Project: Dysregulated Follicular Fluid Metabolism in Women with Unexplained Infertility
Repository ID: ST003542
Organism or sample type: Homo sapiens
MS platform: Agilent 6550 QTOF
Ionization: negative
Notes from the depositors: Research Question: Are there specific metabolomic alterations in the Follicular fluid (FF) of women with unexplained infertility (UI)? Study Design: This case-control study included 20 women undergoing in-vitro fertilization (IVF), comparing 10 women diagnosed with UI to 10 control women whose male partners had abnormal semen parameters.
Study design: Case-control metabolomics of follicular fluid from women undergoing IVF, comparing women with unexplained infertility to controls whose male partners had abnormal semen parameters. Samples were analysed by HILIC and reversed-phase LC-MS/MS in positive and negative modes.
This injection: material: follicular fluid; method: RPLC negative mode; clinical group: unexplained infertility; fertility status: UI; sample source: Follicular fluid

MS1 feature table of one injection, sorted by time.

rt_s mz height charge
620 354.9894 3.1e3 -
620 296.9924 3.1e3 -
620 629.3797 2.9e3 -
620 290.9844 2.8e3 -
620 300.9927 2.8e3 -
620 386.9897 2.8e3 -
620 559.0061 2.6e3 -
624 653.4357 5.1e3 -
624 419.2510 4.5e3 -
624 675.4238 3.8e3 -
624 669.4080 3.2e3 -
624 639.4853 2.6e3 -
624 591.0054 2.6e3 -
624 318.9909 2.5e3 -
627 608.4868 2.8e3 -
627 615.0065 2.0e3 -
630 601.4688 5.4e3 -
630 365.3368 3.8e3 -
630 481.4187 3.6e3 -
630 158.8433 3.0e3 -
630 219.0228 2.9e3 -
630 272.9931 2.7e3 -
630 619.0067 2.3e3 -
630 709.0130 2.0e3 -
630 320.9900 2.0e3 -
634 681.4626 3.4e3 -
634 218.0273 3.3e3 -
634 286.9887 3.0e3 -
634 691.4914 3.0e3 -
634 282.9854 2.4e3 -
634 677.0080 2.4e3 -
634 500.9968 2.4e3 -
634 557.0022 2.1e3 -
634 647.0063 2.0e3 -
634 388.9928 1.9e3 -
637 603.4885 6.0e3 -
637 583.4819 5.2e3 -
637 507.4332 4.4e3 -
637 634.4410 4.2e3 -
637 657.4874 4.0e3 -
637 906.6043 4.0e3 -
637 146.8635 3.9e3 -
637 640.4036 3.7e3 -
637 650.4310 3.6e3 -
637 348.9894 3.2e3 -
637 248.9909 3.0e3 -
637 392.9914 2.9e3 -
637 695.0081 2.3e3 -
637 629.0057 2.1e3 2
637 669.0078 2.0e3 -
637 431.3112 1.9e3 -
637 721.0107 1.9e3 -
637 611.0052 1.8e3 -
637 713.0053 1.8e3 -
641 509.4493 3.2e3 -
641 695.4811 2.5e3 -
641 154.8952 2.5e3 -
645 384.9919 2.5e3 -
648 797.4891 5.9e3 -
648 761.5297 5.9e3 -
648 951.5646 5.2e3 1
648 786.5005 3.0e3 -
648 813.5284 2.5e3 -
652 805.5130 5.7e3 -
652 799.5228 4.1e3 -
652 798.5087 3.5e3 -
652 585.4775 3.5e3 -
652 807.5155 2.6e3 -
652 472.3397 2.4e3 -
652 676.4997 2.3e3 -
652 485.2898 2.2e3 -
655 757.5477 6.0e3 1
655 713.5454 3.4e3 -
655 483.2812 2.8e3 -
655 848.5394 2.5e3 -
655 664.5201 2.1e3 -
658 677.4964 6.2e3 1
658 815.5213 6.0e3 -
658 651.4682 5.4e3 -
658 609.5479 2.5e3 -
658 781.5387 2.1e3 -
662 437.3570 6.0e3 -
662 654.5499 5.1e3 -
662 511.3051 5.1e3 -
662 703.5062 4.8e3 1
662 716.5808 4.1e3 -
662 491.3142 4.1e3 -
662 661.4299 3.9e3 -
662 479.3474 3.8e3 -
662 679.5074 3.2e3 -
662 874.5459 2.9e3 1
665 630.5457 3.2e3 -
668 465.3877 6.0e3 -
668 658.5670 4.6e3 -
668 760.5132 3.1e3 -
668 799.5461 3.0e3 -
668 715.5653 2.9e3 -
668 690.4998 2.9e3 -
668 941.6384 2.8e3 -
668 280.9905 1.3e3 -
673 631.4911 3.4e3 -
673 876.5610 3.1e3 1
676 782.4958 4.9e3 -
676 718.5277 4.4e3 -
676 789.5356 4.2e3 -
676 782.5905 2.8e3 -
676 728.6233 2.2e3 -
680 613.5598 4.0e3 -
680 867.5358 2.5e3 -
680 671.4595 1.5e3 -
685 702.5335 4.5e3 -
689 791.5721 5.3e3 -
689 811.7001 4.2e3 -
689 790.5838 3.5e3 -
689 899.5587 2.6e3 -
695 741.7097 6.0e3 -
695 840.5949 5.5e3 -
695 864.7381 4.2e3 -
695 310.9893 1.5e3 -
698 882.6035 6.2e3 1
698 461.0010 1.4e3 -
702 136.8884 3.0e3 -
702 908.6179 2.3e3 -
702 222.9940 1.3e3 -
702 535.0018 1.3e3 -
706 884.6205 5.0e3 -
706 796.6284 3.6e3 -
706 894.6451 2.9e3 1
706 115.9175 2.3e3 -
706 743.5948 1.9e3 -
712 876.6056 1.7e3 -
716 418.9917 2.1e3 -
716 920.6602 2.0e3 -
716 196.9810 1.4e3 -
720 922.6755 3.9e3 1
720 304.9842 2.8e3 -
720 282.9836 2.5e3 -
720 130.9896 2.0e3 -
720 803.0167 1.4e3 -
725 912.6454 5.0e3 1
725 153.8647 2.8e3 -
725 610.9989 2.0e3 -
725 534.9935 1.7e3 -
725 155.8623 1.6e3 -
725 312.9961 1.5e3 -
730 771.6238 3.8e3 -
730 292.9806 2.1e3 -
735 936.7280 4.7e3 1
735 925.6496 3.5e3 -
735 871.6737 2.9e3 1
735 217.0104 2.4e3 -
740 218.0263 4.8e3 -
740 862.6486 3.3e3 -
740 219.0217 3.2e3 -
740 938.7413 2.8e3 -
740 559.4630 2.5e3 -
745 205.0068 3.0e3 -
745 159.0031 2.5e3 -
745 565.3245 2.0e3 -
745 596.4868 1.8e3 -
750 861.6603 6.1e3 -
750 915.6221 5.3e3 1
750 863.6469 3.2e3 -
750 914.6508 2.9e3 -
750 865.6434 2.3e3 -
750 628.5531 1.8e3 -
760 800.6589 2.4e3 -
760 748.5293 2.4e3 -
765 542.8375 3.1e3 -
765 879.5726 3.0e3 1
765 367.2577 2.9e3 -
770 544.8353 2.8e3 -
770 578.7960 2.2e3 -
773 963.5473 4.3e3 1
773 423.3195 3.9e3 -
773 967.5576 3.3e3 -
773 508.8757 2.3e3 -
773 941.0160 2.1e3 -
778 298.9869 4.7e3 -
778 218.9920 2.9e3 -
778 220.9976 2.8e3 -
778 540.8395 2.6e3 -
778 859.0150 2.4e3 -
778 901.0128 2.1e3 -
782 336.9951 4.3e3 -
782 229.0027 2.8e3 -
782 891.0137 2.3e3 -
782 929.0135 2.1e3 -
787 191.0137 4.7e3 -
787 299.0083 3.7e3 -
787 208.9916 2.8e3 -
787 505.3048 2.2e3 -
787 909.0148 2.2e3 -
792 282.9773 4.6e3 -
792 569.3561 2.6e3 -
796 196.9937 3.1e3 -
796 193.0826 2.6e3 -
800 386.9945 4.3e3 -
800 647.0068 3.4e3 -
800 230.9996 3.3e3 -
